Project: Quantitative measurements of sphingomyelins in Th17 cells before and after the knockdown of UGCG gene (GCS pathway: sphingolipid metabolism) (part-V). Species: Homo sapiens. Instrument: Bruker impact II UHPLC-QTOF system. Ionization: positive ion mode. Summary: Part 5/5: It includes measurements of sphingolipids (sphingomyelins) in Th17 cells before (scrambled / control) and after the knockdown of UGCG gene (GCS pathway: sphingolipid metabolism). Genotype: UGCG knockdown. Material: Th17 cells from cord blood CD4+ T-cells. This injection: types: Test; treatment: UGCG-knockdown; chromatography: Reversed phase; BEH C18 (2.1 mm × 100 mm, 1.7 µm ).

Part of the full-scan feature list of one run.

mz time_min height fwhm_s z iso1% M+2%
789.599 7.36 2.0e3 9 1 59 -
823.662 7.36 1.2e3 6 - - -
792.565 7.36 8.4e2 37 - - -
617.432 7.36 7.7e2 4 - - -
773.623 7.37 9.9e2 10 - - -
834.607 7.37 9.7e2 10 - - -
818.658 7.38 1.8e3 5 1 54 -
661.534 7.38 1.8e3 5 1 45 -
786.657 7.38 1.4e3 8 - - -
815.611 7.38 1.3e3 8 1 82 -
701.561 7.38 7.5e2 6 - - -
760.538 7.38 7.4e2 7 - - -
807.586 7.39 2.8e3 6 1 60 -
974.743 7.39 1.4e3 4 - - -
791.610 7.39 1.1e3 5 1 68 -
956.731 7.39 8.9e2 3 - - -
317.303 7.39 7.3e2 18 - - -
228.267 7.39 1.0e3 23 - - -
547.401 7.39 7.6e2 12 - - -
831.691 7.39 7.4e2 7 - - -
648.625 7.41 5.4e3 4 1 48 14
760.639 7.41 2.5e3 13 - - -
302.285 7.41 1.0e3 46 - - -
718.539 7.41 9.9e2 8 - - -
686.581 7.42 5.1e3 4 1 44 23
781.570 7.42 4.4e3 4 1 56 22
710.548 7.42 3.0e3 4 1 48 46
765.598 7.42 1.3e3 7 1 57 -
706.677 7.42 9.4e2 3 - - -
691.523 7.43 1.1e3 11 - - -
445.117 7.43 1.0e3 202 - - -
228.054 7.43 8.2e2 6 - - -
240.965 7.43 7.6e2 6 - - -
676.620 7.44 1.8e3 4 1 50 -
696.611 7.44 9.4e2 10 1 72 -
691.490 7.44 7.3e2 9 - - -
697.548 7.45 2.8e3 5 1 44 -
743.553 7.45 1.4e3 9 - - -
646.408 7.45 1.2e3 107 - - -
733.537 7.45 1.0e3 11 - - -
863.691 7.45 9.8e2 5 - - -
821.597 7.45 9.8e2 29 - - -
587.364 7.45 7.9e2 14 - - -
694.462 7.45 7.7e2 15 - - -
447.344 7.45 7.3e2 52 - - -
717.537 7.45 1.6e3 7 - - -
719.527 7.45 1.0e3 19 - - -
820.698 7.45 8.5e2 3 - - -
716.542 7.45 7.4e2 6 - - -
649.489 7.46 1.3e3 7 1 45 -
1008.355 7.46 9.8e2 4 1 100 -
651.485 7.47 1.9e3 6 1 44 50
660.566 7.47 1.8e3 4 1 53 -
692.651 7.47 1.1e3 4 - - -
283.174 7.47 9.0e2 29 - - -
817.609 7.47 8.1e2 3 - - -
385.341 7.47 7.8e2 19 - - -
804.485 7.47 7.4e2 12 - - -
604.600 7.48 5.5e3 4 1 40 -
857.546 7.48 4.4e3 4 1 50 50
644.591 7.48 2.8e3 5 1 52 -
622.609 7.48 1.7e3 5 1 55 -
795.624 7.48 1.7e3 4 1 63 -
675.507 7.48 1.5e3 9 1 54 -
833.573 7.48 9.0e2 10 - - -
406.242 7.49 8.9e2 44 - - -
543.338 7.49 8.4e2 51 - - -
812.693 7.50 3.8e3 5 1 63 -
621.481 7.50 1.2e3 17 - - -
804.698 7.50 9.6e2 6 - - -
878.812 7.50 7.9e2 4 - - -
794.683 7.51 5.2e3 4 1 53 19
834.674 7.51 2.7e3 4 1 62 -
723.564 7.51 1.2e3 8 1 53 -
877.618 7.51 9.9e2 5 - - -
746.601 7.51 9.1e2 5 - - -
854.579 7.51 7.4e2 15 - - -
707.591 7.52 2.7e3 6 - - -
399.346 7.52 2.2e3 6 2 65 -
853.652 7.52 1.0e3 6 1 62 49
821.597 7.52 9.8e2 29 - - -
371.238 7.52 7.7e2 10 - - -
783.537 7.53 2.2e3 8 - - -
807.552 7.53 1.9e3 6 1 60 -
650.641 7.53 1.2e3 4 - - -
830.695 7.53 8.1e2 6 1 76 -
289.254 7.53 7.9e2 20 - - -
835.569 7.53 7.6e2 6 - - -
720.553 7.54 9.4e2 7 - - -
631.618 7.54 8.1e2 3 - - -
767.612 7.55 4.7e3 6 1 52 19
809.601 7.55 4.2e3 8 1 59 -
1027.163 7.55 2.5e3 4 1 80 57
1025.164 7.55 2.0e3 4 1 103 -
793.627 7.55 1.7e3 7 - - -
648.626 7.55 9.7e2 3 - - -
488.355 7.55 8.7e2 32 - - -
781.537 7.55 4.4e3 7 1 49 -
835.614 7.55 1.6e3 13 - - -
767.530 7.55 8.9e2 180 - - -
